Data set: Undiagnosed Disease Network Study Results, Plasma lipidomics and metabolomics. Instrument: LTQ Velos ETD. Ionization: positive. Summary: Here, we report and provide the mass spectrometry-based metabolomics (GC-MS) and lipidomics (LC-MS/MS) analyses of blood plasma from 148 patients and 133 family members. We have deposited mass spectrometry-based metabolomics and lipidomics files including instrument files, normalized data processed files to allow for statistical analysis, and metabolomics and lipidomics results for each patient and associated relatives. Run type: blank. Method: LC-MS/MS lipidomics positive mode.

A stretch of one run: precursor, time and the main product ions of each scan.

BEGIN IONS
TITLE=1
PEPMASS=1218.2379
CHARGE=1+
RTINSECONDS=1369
483.4397 242
794.2948 248
830.5914 342
834.7531 252
958.4246 352
1004.1365 211
1014.7435 291
1020.3040 240
1031.6277 257
1040.1368 363
1045.8696 220
1056.2483 371
1075.5662 358
1080.1366 375
1102.8051 509
1129.0118 499
1130.2183 631
1133.1699 457
1143.7507 326
1155.1296 464
1158.1162 732
1160.0538 216
1166.5275 279
1182.1237 319
1182.9580 380
1190.3235 364
1199.9703 999
1200.9650 811
END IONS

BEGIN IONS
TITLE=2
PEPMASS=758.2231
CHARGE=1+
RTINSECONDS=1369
147.0661 137
149.0454 652
167.0559 86
207.0331 80
221.0852 498
223.0643 48
225.0437 320
239.0957 183
267.0005 53
281.0520 999
285.0103 138
295.1047 30
299.0627 795
324.9862 26
326.9666 109
341.0191 715
344.9775 191
355.0713 510
359.0295 640
400.9865 53
415.0381 610
418.9981 21
429.0900 173
460.9528 27
475.0042 79
503.1079 47
END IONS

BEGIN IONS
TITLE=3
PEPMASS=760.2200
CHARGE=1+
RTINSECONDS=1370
147.0662 201
149.0453 999
151.0421 155
221.0850 643
222.0855 163
225.0437 360
239.0953 200
281.0517 963
282.0521 438
283.0491 434
285.0103 152
299.0623 892
300.0630 361
301.0594 381
341.0189 561
342.0186 287
343.0160 497
344.9752 134
355.0710 370
356.0716 216
357.0687 336
359.0297 483
360.0301 280
361.0274 420
415.0378 405
416.0370 211
417.0363 545
431.0895 196
END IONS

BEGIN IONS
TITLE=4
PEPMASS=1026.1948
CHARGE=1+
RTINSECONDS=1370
149.0455 887
150.1866 179
214.1975 160
219.0401 170
219.1709 189
221.0861 391
225.0415 242
286.8426 159
362.2039 204
368.7976 158
384.1140 188
400.9863 282
460.9512 324
534.9687 411
560.1163 181
594.9373 582
654.8998 235
655.5908 173
728.9235 999
944.4977 201
END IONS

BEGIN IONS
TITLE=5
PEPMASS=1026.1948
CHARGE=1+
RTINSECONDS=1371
831.1558 40
905.1665 246
993.1583 999
1008.1295 129
1009.1887 996
1009.9352 32
END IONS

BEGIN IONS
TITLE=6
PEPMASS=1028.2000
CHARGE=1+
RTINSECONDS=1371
833.1190 36
906.1863 24
907.0798 185
995.0344 837
1011.0383 999
1011.8220 23
END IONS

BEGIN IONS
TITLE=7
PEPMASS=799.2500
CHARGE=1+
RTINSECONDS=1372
97.9250 833
109.0392 764
195.0988 897
220.2600 736
276.7936 773
311.0670 999
318.1686 646
348.1354 735
367.9381 736
469.8218 681
472.9093 854
535.1443 784
660.1014 827
675.4924 713
END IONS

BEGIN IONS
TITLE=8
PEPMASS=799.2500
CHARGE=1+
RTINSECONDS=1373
184.0750 133
411.1158 149
439.2405 179
441.2634 142
481.2979 140
497.3479 160
523.3713 134
524.5367 169
537.5400 135
539.3486 172
547.4016 364
555.4271 187
563.3936 186
567.3761 182
579.5072 146
608.3456 136
669.4045 434
711.3172 201
725.5452 141
738.7927 408
739.5270 249
741.4729 291
753.5947 169
763.2104 347
772.8286 142
780.8683 756
781.6426 999
782.5212 241
END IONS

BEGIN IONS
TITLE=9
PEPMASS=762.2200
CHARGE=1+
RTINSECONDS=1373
281.0667 789
282.1133 490
283.0764 880
284.0861 288
285.1521 192
299.1140 113
300.1219 118
301.0298 192
302.0838 73
342.0662 69
343.0240 90
355.1653 76
356.1820 113
357.2200 147
358.1678 74
417.1473 71
429.0675 93
430.0571 225
431.1411 500
432.1961 313
433.1260 318
503.2901 123
504.1640 277
505.1475 922
506.1614 561
507.1976 999
744.6829 259
745.3962 182
END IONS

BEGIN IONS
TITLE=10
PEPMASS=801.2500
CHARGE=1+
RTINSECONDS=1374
311.2551 222
371.2934 157
381.2312 145
395.2162 158
443.3812 164
483.3925 168
497.1696 169
511.3650 139
548.4214 186
557.1489 148
585.5041 164
599.7120 147
615.7014 147
643.7357 137
663.4421 199
671.4439 351
683.6786 181
737.7987 161
741.0937 984
742.2648 289
743.5236 150
757.0927 292
765.6420 196
766.6042 192
774.7378 262
782.8158 861
783.7088 999
784.5908 205
END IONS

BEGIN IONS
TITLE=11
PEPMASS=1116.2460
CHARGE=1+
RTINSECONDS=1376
355.1433 36
356.2220 33
446.1752 31
803.6580 31
832.5300 29
892.0977 23
905.1414 27
906.1545 152
979.5160 51
980.2422 181
981.1462 25
993.3583 313
994.2251 999
1007.7791 25
1008.5443 27
1009.2433 268
1010.2302 979
1011.2699 35
1032.2845 22
1068.1493 456
1074.8370 34
1081.4258 63
1082.2698 192
1083.7993 26
1084.4203 169
1098.9163 113
1100.1102 468
1100.7737 39
END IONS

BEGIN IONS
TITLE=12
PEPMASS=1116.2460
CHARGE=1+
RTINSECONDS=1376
355.0556 26
429.1038 29
445.2329 29
756.9585 21
816.9567 30
831.1315 25
891.1240 74
905.1651 105
919.2137 26
939.8262 22
979.1247 240
993.0697 999
1009.0184 944
1009.9024 27
1028.0363 42
1066.2468 53
1067.2440 407
1073.2649 21
1079.6654 32
1080.5690 52
1081.3467 233
1082.5693 34
1083.2408 155
1098.0614 119
1099.1565 540
END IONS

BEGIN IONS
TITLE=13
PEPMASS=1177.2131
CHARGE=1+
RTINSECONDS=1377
313.1647 37
341.1523 48
343.2540 57
484.0037 40
567.7520 38
617.4330 58
634.6977 42
732.0979 42
967.0117 92
974.7060 34
1040.1785 52
1041.0797 245
1053.2968 45
1071.3190 344
1093.0369 116
1104.1105 41
1129.4146 320
1130.8909 34
1131.9089 108
1133.0079 118
1134.1208 44
1141.8236 124
1143.1301 293
1144.0544 195
1145.3705 67
1147.2867 56
1160.3241 236
1161.2400 999
END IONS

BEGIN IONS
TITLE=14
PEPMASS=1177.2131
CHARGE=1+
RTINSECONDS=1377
627.5117 49
659.4279 50
736.9399 65
790.5686 73
803.3724 41
872.9541 47
966.0795 123
978.0089 99
1002.9819 45
1040.1013 212
1053.9287 90
1070.1139 175
1089.2992 63
1089.9374 48
1092.8169 53
1127.9756 569
1128.7653 47
1130.9194 76
1132.9874 66
1133.6066 39
1141.4358 66
1142.2177 301
1143.6780 103
1144.3700 132
1159.1465 388
1160.2084 999
1161.2201 74
1168.8513 118
END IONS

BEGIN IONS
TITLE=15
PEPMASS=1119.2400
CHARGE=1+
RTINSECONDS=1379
770.9774 41
820.1718 45
887.4122 48
894.1102 69
908.0972 216
924.7358 48
980.3450 49
981.3704 110
982.2321 150
988.8823 43
994.4148 114
996.0720 999
1010.3166 110
1012.0475 921
1012.7485 47
1014.8250 42
1031.7367 56
1059.1816 48
1069.6451 102
1070.3702 500
1074.7545 64
1076.0354 59
1084.1912 276
1085.1266 39
1086.2190 219
1100.5203 75
1101.5410 206
1102.2394 533
END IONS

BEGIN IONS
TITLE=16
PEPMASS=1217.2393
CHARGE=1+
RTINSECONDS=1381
519.3981 596
729.4061 279
744.1825 276
815.7238 349
819.8458 304
896.4620 283
915.0009 559
929.7487 299
931.6908 352
955.7963 342
960.7728 385
968.0643 571
1056.1440 345
1069.9792 315
1076.5624 274
1087.8918 556
1129.2125 615
1133.3092 356
1146.2430 956
1158.1322 985
1160.2639 405
1166.2294 353
1174.2859 350
1178.0994 398
1180.4978 388
1200.0679 999
1200.9175 749
1208.6898 345
END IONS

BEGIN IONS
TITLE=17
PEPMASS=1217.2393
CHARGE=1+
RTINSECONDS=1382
629.5693 177
670.4840 215
715.6911 220
827.0530 180
905.5344 194
945.9213 196
976.1310 206
989.8170 181
1036.0416 193
1045.7787 184
1055.2850 353
1092.9901 178
1128.6638 999
1129.4603 327
1132.0244 370
1137.7814 199
1157.1034 535
1157.7301 350
1159.7041 464
1165.8256 184
1171.1753 221
1172.0037 577
1181.8921 326
1190.8842 218
1196.1067 419
1198.8160 666
1199.7721 565
1213.3167 180
END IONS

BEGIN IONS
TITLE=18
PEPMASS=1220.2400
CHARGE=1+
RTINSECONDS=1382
563.5080 397
585.3762 194
641.3812 186
644.5532 655
673.5503 181
787.4593 186
806.7136 316
858.0086 175
859.2921 215
921.2345 244
953.6365 230
986.2018 279
1031.8153 205
1033.7416 212
1052.1753 203
1059.3813 310
1077.1393 215
1081.8969 270
1132.3009 288
1135.6840 881
1151.5493 256
1160.3300 228
1175.6799 336
1176.8282 182
1184.8015 583
1201.5127 361
1202.4045 999
1203.4563 460
END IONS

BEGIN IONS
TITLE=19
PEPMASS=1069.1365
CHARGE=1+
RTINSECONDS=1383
893.7266 23
965.3960 53
966.2045 326
971.7669 22
982.2922 45
983.0131 43
985.1472 37
995.9790 20
1009.9188 59
1025.7284 24
1026.8674 39
1051.4537 25
1052.0642 76
1053.4054 219
1054.2209 999
END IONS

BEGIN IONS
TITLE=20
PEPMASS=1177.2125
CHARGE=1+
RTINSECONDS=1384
355.2662 275
387.2241 164
711.3413 276
772.3676 166
820.9703 566
847.7115 219
880.7940 364
889.1387 314
893.0499 186
962.5953 999
985.9501 241
1010.4756 360
1042.1616 210
1044.4609 167
1050.9484 319
1069.3055 152
1070.5343 483
1071.3602 916
1079.2479 243
1088.8303 431
1114.2601 170
1119.8752 304
1124.8958 440
1133.4688 469
1135.0754 215
1151.0616 249
1160.5704 157
1161.4652 149
END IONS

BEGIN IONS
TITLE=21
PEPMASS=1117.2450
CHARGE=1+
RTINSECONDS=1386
355.1287 27
357.1736 21
893.2857 34
906.3520 22
907.2217 70
980.3307 32
981.2890 174
993.3363 20
994.4522 31
995.3149 117
1011.3071 70
1068.3479 76
1069.2699 469
1083.2106 999
1084.1355 33
1085.3160 173
1100.4658 138
1101.3120 337
END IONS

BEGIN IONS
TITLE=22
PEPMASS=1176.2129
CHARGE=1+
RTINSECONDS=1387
401.0303 262
475.4890 266
551.4839 251
609.1669 256
686.8237 399
809.0583 280
818.6193 274
899.7867 299
987.8364 247
1015.2084 396
1040.4766 438
1041.6893 597
1053.9961 258
1058.2290 321
1064.2025 291
1069.3992 292
1070.3365 434
1073.6157 485
1092.7307 358
1095.1434 389
1104.0571 392
1106.9148 458
1117.7189 246
1133.4675 320
1139.8169 330
1141.2549 594
1141.9630 811
1159.4901 999
END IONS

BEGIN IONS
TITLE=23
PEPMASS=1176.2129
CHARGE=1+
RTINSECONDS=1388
294.9321 133
572.4736 149
773.6237 181
899.3558 118
951.2534 143
952.1617 248
954.0500 210
1005.8964 172
1014.1165 147
1067.4280 181
1069.2214 324
1079.1964 118
1086.9049 222
1088.2076 999
1091.2581 256
1091.9131 181
1100.7018 155
1102.2443 165
1113.5360 172
1117.1554 138
1118.1444 184
1119.3184 132
1127.3026 365
1132.2965 460
1140.3931 139
1141.3212 160
1158.2085 502
1159.0032 412
END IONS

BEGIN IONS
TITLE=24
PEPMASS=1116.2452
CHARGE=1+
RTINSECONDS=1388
355.1578 24
371.1329 33
429.0854 22
445.1973 25
891.2286 20
892.1743 45
906.1088 93
979.1678 55
980.2256 252
993.5336 55
994.2311 266
1007.9376 22
1008.6986 21
1010.0441 707
1029.2040 28
1067.6357 200
1068.2759 465
1075.3361 27
1081.0288 79
1082.2095 999
1083.5553 41
1084.3275 192
1099.0775 84
1100.1980 551
END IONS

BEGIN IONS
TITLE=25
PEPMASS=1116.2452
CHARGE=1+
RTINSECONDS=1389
340.9568 25
355.1041 43
371.0854 34
429.2095 46
503.2275 20
697.2446 24
891.1901 35
905.2165 102
919.2519 38
979.2049 340
992.5356 39
993.1984 404
1007.3326 21
1009.1412 999
1028.1107 51
1057.6980 26
1067.1001 646
1080.1340 93
1081.2161 819
1081.9253 33
1083.1714 210
1098.1234 123
1099.2118 600
1100.0112 24
END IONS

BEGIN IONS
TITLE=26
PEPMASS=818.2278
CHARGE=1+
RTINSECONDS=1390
147.0661 59
149.0454 287
167.0560 39
207.0333 37
221.0852 421
225.0438 171
239.0958 146
267.0000 80
281.0520 428
285.0105 223
299.0627 333
326.9670 47
341.0194 253
344.9779 87
355.0713 999
359.0296 204
400.9861 121
415.0380 240
418.9968 44
429.0906 58
489.0565 21
END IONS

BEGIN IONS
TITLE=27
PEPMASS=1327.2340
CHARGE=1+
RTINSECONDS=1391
944.3550 45
1027.6356 44
1038.3031 47
1100.0934 83
1101.0709 69
1115.1305 43
1142.3210 56
1166.4268 46
1185.3037 55
1188.9902 536
1202.5321 57
1203.2441 183
1204.5156 107
1205.3271 175
1212.3979 49
1220.3976 54
1221.1644 108
1243.4786 44
1251.5560 50
1268.0922 67
1275.2848 51
1276.4808 222
1277.1328 999
1284.6962 80
1291.8790 133
1293.1362 706
1309.8940 152
1310.9531 59
END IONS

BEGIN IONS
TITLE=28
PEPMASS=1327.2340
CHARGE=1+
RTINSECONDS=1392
1071.9652 52
1100.2362 73
1113.4370 42
1114.3260 70
1124.8674 75
1144.7212 48
1165.1219 43
1188.0566 356
1202.2661 166
1204.1882 175
1204.9321 44
1219.4813 102
1220.2905 108
1242.0610 63
1242.8372 44
1267.2188 93
1267.8287 90
1268.9208 52
1276.1404 999
1276.9032 48
1280.5758 45
1283.4640 47
1289.0869 44
1291.1832 116
1292.2739 844
1308.7728 101
1309.5620 113
1327.2222 698
END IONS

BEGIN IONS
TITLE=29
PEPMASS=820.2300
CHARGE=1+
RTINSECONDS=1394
147.0660 123
149.0455 542
221.0854 603
222.0870 120
223.0811 125
225.0444 216
239.0960 195
267.0005 117
281.0520 560
282.0528 160
283.0493 217
285.0104 291
287.0078 119
299.0632 396
300.0627 183
301.0601 185
341.0196 217
342.0197 127
343.0168 158
355.0715 999
356.0722 479
357.0691 664
359.0305 212
361.0269 159
400.9852 108
402.9848 102
415.0375 157
417.0366 205
END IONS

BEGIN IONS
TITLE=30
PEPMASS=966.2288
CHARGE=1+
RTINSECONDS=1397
147.0661 188
149.0453 978
150.0440 113
167.0558 129
207.0338 88
221.0852 677
222.0858 172
225.0436 293
239.0959 233
281.0515 152
282.0518 82
285.0104 62
299.0623 178
341.0185 84
344.9748 58
400.9866 162
401.9858 75
415.0376 76
460.9528 267
461.9530 220
475.0041 79
476.0048 81
534.9722 357
535.9730 369
594.9377 319
595.9384 492
668.9576 464
669.9579 999
END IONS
